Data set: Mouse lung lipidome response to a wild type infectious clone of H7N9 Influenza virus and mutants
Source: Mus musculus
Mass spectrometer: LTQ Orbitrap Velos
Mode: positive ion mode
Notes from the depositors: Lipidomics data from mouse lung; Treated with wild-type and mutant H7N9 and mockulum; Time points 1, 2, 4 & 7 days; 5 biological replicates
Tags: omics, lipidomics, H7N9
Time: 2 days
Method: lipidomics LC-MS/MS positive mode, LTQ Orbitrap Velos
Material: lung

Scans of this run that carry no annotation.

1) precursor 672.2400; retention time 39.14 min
595.111:100
357.031:48
373.146:46
447.118:32
355.058:29
371.094:24
609.137:20
372.065:18
356.021:17
445.199:13
593.911:11
579.021:9
446.172:9
223.086:9
431.158:5
225.054:5
654.580:4

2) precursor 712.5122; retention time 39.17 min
694.314:100
576.568:92
628.178:54
527.530:48
667.602:46
649.630:46
627.352:45
614.550:43
656.525:39
695.646:37
631.566:35
638.311:35
393.326:34
652.492:30
558.485:30
651.484:29
591.631:27
492.584:27
668.569:25
653.451:25
450.166:23
624.404:20
311.195:19
361.288:19
572.481:18
588.557:18
522.228:17
375.222:17
283.849:16
636.528:16
382.910:16
559.236:16
654.532:15
664.534:14
613.725:14
633.338:14

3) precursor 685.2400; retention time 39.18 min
430.103:100
429.083:51
356.095:15
341.093:15
667.586:11
355.191:11
342.131:10
449.365:8
549.646:8
431.009:6
668.384:5
393.380:4
625.576:4
587.583:4

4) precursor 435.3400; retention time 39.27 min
98.984:100
210.950:14
149.023:13
150.027:11
208.953:4
109.102:4
123.116:4

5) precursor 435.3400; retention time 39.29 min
291.212:100
276.174:99
127.088:98
290.161:86
322.905:86
417.455:81
141.101:76
277.129:76
142.094:59
289.069:44
128.076:41
275.003:32
321.057:29
308.164:28
309.246:26
435.342:22
99.121:20
295.197:20
143.161:18
399.425:17
86.060:16
151.007:16
294.203:15
129.136:15
375.119:13
100.082:13
324.927:13
377.275:11
418.442:11
307.166:11
281.321:10
323.899:9
390.417:9
372.252:7
109.089:7
363.333:6

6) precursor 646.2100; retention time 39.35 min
597.163:100
373.095:27
611.158:21
596.482:19
375.109:17
357.061:15
449.117:14
374.085:12
359.063:10
628.536:10
447.113:9
225.021:9
358.094:9
372.086:8
581.045:8
627.525:7
356.122:6
448.150:6
371.079:5
594.922:5
355.095:4

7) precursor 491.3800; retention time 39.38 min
446.351:100
473.522:23
445.455:15
403.066:11
474.314:6
431.294:6
308.352:4
417.321:4
455.492:4

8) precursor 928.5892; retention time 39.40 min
286.990:100
287.994:14

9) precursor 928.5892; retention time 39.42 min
623.519:100
286.941:37
928.579:18
287.917:6
664.515:5

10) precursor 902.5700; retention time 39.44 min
815.670:100
884.596:97
817.595:79
740.591:51
717.670:47
816.556:43
842.476:35
844.684:32
603.694:31
843.523:30
641.745:27
456.446:26
741.578:26
866.722:25
339.333:24
810.135:23
827.039:23
841.552:22
739.505:20
883.523:19
787.749:18
845.507:18
814.926:18
885.684:17
642.619:16
377.145:16
557.338:16
818.374:16
846.644:15
659.871:15
811.352:14
820.823:14
470.386:14
681.657:14
412.359:14
469.422:13

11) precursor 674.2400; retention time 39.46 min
597.219:100
357.102:51
373.088:30
359.107:29
449.171:25
611.308:25
596.462:25
358.060:25
375.137:24
447.100:21
356.137:17
374.151:17
655.633:16
581.247:15
355.117:12
657.614:11
371.173:10
448.168:10
372.120:9
656.554:9
225.031:8
610.573:7
580.266:5
614.349:5
223.020:4
489.470:4
638.674:4
593.491:4

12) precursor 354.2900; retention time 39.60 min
103.069:100
175.097:78
337.252:36
266.997:16
336.286:10
309.242:5

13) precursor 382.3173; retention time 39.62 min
103.035:100
175.093:63
364.264:27
337.236:19
365.350:15
346.278:4
323.309:4

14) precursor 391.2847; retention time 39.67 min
279.099:100
148.923:80
113.048:31
261.092:19
166.935:15
71.069:9
373.249:6

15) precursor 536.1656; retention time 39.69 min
299.062:100
281.051:78
149.045:56
415.037:48
344.976:25
359.029:15
221.084:13
167.056:12
341.018:11
223.064:11
326.966:6
239.095:5
225.043:5
147.066:4

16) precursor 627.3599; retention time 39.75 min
341.262:100
194.968:26
609.503:19
395.243:11
610.464:10
564.489:10
269.196:9
569.407:7
203.116:6
567.280:6
249.170:6
582.317:6
342.027:5
551.523:5
608.551:5
592.173:4
585.069:4
495.141:4
222.143:4

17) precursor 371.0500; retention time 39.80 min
195.036:100
116.968:15
329.008:11
310.997:10
268.950:8
371.055:6
353.044:4

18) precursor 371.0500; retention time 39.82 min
329.006:100
355.071:37
259.169:34
353.156:22
195.017:19
241.158:14
128.970:13
147.004:13
294.976:12
310.971:11
326.244:4

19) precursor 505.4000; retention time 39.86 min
487.452:100
460.258:71
488.240:39
469.334:30
417.101:29
497.092:29
283.078:28
281.140:27
442.320:25
489.140:24
459.377:22
447.430:21
282.146:21
445.393:21
429.226:14
341.141:10
475.865:10
461.399:10
403.174:10
431.218:10
343.108:9
471.016:9
284.005:8
457.314:8
415.089:8
137.014:8
174.036:8
313.281:7
421.055:7
462.407:7
449.413:6
405.238:6
123.036:5
426.197:5
407.259:5
388.894:5

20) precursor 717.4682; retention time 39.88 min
194.897:100
523.512:64
545.438:45
699.570:17
563.625:8
619.743:6
184.041:6

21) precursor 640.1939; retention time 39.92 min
297.023:100
594.987:92
280.998:90
355.162:56
298.951:39
373.026:18
622.454:18
577.418:16
455.242:15
621.636:13
371.167:12
583.425:10
623.346:9
593.837:8
582.389:7
576.592:7
445.225:6
580.665:5
605.272:5
559.205:4
505.243:4

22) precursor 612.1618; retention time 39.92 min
357.068:100
355.071:59
356.071:43
221.085:30
149.045:28
285.009:24
402.982:18
287.007:18
299.061:18
281.052:16
417.036:14
239.095:13
301.059:12
286.012:12
223.080:11
283.049:11
300.061:10
420.995:8
241.091:6
282.051:6
167.056:5
401.980:5
400.977:5
510.834:4
482.005:4

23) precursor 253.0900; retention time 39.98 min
235.240:100
210.979:63
195.009:58
217.217:14
193.093:9
197.154:7
123.107:7
207.185:7
151.104:5
183.209:5
169.024:5
175.117:4

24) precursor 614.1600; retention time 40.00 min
596.941:100
299.023:25
297.022:21
357.019:19
283.056:17
281.055:15
597.592:14
595.464:14
359.043:13
298.047:10
373.047:9
569.537:8
375.086:7
282.009:7
355.043:7
551.394:6
358.166:6
301.082:6
300.026:4

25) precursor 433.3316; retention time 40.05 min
275.115:100
289.124:92
141.071:56
127.045:45
307.183:16
293.165:16
148.997:14

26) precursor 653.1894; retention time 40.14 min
635.460:100
589.775:41
593.461:36
468.506:35
597.357:32
447.197:28
590.606:26
408.780:24
636.371:24
595.459:24
507.365:23
577.194:22
341.358:22
323.222:17
608.605:17
195.089:17
179.086:15
607.405:14
637.307:14
397.252:14
342.278:13
644.571:13
201.202:13
445.279:12
594.164:10
245.173:10
564.608:9
448.382:9
363.247:9
541.459:9
625.878:9
553.449:9
459.414:9
279.033:8
421.270:8
557.865:8

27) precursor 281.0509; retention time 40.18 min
263.167:100
245.235:15
221.179:11
235.136:8
193.182:7
238.898:6
150.960:5
223.225:4

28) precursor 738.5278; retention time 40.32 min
597.580:100
693.571:80
720.711:72
375.359:66
675.720:51
721.570:32
553.477:29
680.633:29
639.569:26
267.177:20
640.616:20
602.569:18
584.302:17
301.349:16
439.743:16
703.380:16
566.410:15
361.329:14
503.587:14
614.618:13
677.927:12
692.605:12
678.849:12
297.371:12
709.366:11
657.530:11
710.226:11
345.314:11
364.286:10
362.375:10
644.308:10
552.583:10
706.376:9
441.149:9
395.737:9
665.640:9

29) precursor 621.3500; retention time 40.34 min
621.349:100
415.180:35
225.068:21
239.083:19
229.099:15
337.193:10
281.131:5
161.096:4
433.154:3
295.146:2
173.036:2
565.286:2
351.208:2
285.162:2
149.036:2

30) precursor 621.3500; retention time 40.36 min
415.199:100
565.317:38
239.055:17
337.220:17
225.045:16
229.076:10
416.155:9
509.237:7
281.197:5
603.598:5
351.293:4

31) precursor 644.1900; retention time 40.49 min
626.483:100
599.213:85
299.042:60
627.489:51
625.533:50
598.339:47
283.047:46
595.186:44
581.325:36
301.136:32
357.128:29
609.244:26
373.234:22
563.410:21
296.999:19
580.571:19
447.202:18
285.123:17
284.031:16
376.161:16
375.038:16
586.458:16
355.130:15
298.111:15
608.515:15
445.192:14
302.017:13
300.044:13
281.058:12
291.256:11
597.037:11
403.250:11
545.557:11
358.085:11
379.307:11
453.316:10

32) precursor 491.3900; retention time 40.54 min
446.357:100
445.375:13
473.466:12
491.389:5

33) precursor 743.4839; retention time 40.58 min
571.446:100
194.867:92
549.503:75
589.517:7
725.592:4

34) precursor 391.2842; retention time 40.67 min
279.123:100
148.991:90
113.078:35
167.052:21
261.092:20
71.101:13
373.391:6

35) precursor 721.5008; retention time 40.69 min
622.497:100
721.504:80
549.607:54
703.570:49
184.000:46
185.026:32
623.505:30
578.639:26
595.428:25
621.604:22
550.740:19
704.478:18
255.249:17
702.795:17
636.146:15
461.181:14
547.463:14
619.527:13
658.702:13
445.223:13
313.298:12
462.318:11
529.408:10
546.107:9
663.591:9
647.697:9
339.235:9
531.621:9
603.462:9
357.372:9
409.288:9
645.539:9
711.913:8
661.540:8
607.438:8
676.482:8

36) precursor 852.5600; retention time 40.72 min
834.706:100
667.596:74
794.663:45
680.543:38
765.636:36
767.620:32
792.636:23
835.606:20
524.380:20
385.295:17
386.276:16
771.517:16
793.579:15
579.618:15
596.551:14
698.492:14
575.584:14
789.623:12
778.551:11
653.830:11
623.650:10
588.500:10
578.622:10
666.880:9
736.488:9
747.610:9
549.493:8
797.552:8
569.341:8
545.444:8
589.498:7
580.523:7
184.049:7
540.282:7
807.831:7
822.624:7

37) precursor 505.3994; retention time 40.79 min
460.316:100
487.452:99
489.160:52
505.401:47
447.256:38
445.170:30
488.293:28
281.125:28
459.451:18
431.335:18
375.339:18
416.706:17
442.275:14
497.562:14
469.400:14
282.116:12
123.021:10
475.685:9
389.375:9
157.053:9
196.116:9
399.433:9
137.010:8
337.260:8
300.986:8
343.060:8
417.369:8
363.384:7
462.857:7
404.152:7
406.245:7
441.315:7
283.076:6
425.457:6
284.101:6
138.963:5

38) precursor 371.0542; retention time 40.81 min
328.984:100
355.126:31
259.135:30
194.946:24
353.059:21
129.015:11
241.080:11
294.998:11
311.079:9
147.004:7

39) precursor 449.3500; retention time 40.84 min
309.149:100
308.253:81
290.162:74
141.105:74
291.128:62
142.078:56
313.271:38
307.262:33
85.122:32
431.332:29
289.093:18
143.049:16
99.134:14
86.073:13
393.002:11
433.132:9
404.219:9
432.262:8
319.084:7
166.988:7
389.118:7
391.384:6
149.049:6
403.284:5
151.078:5
150.011:5

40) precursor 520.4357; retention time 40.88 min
475.336:100
502.391:93
503.400:67
457.370:39
504.262:34
460.345:23
511.984:19
390.294:18
439.313:16
430.141:15
462.314:14
281.088:11
282.171:11
419.202:11
447.372:10
397.118:10
423.378:9
285.203:9
184.115:9
417.153:9
420.260:8
442.940:8
461.452:8
514.154:8
313.353:8
473.739:7
463.366:7
429.221:7
123.022:7
505.267:7
322.341:7
211.096:6
241.129:6
341.250:6
465.293:6
413.882:6
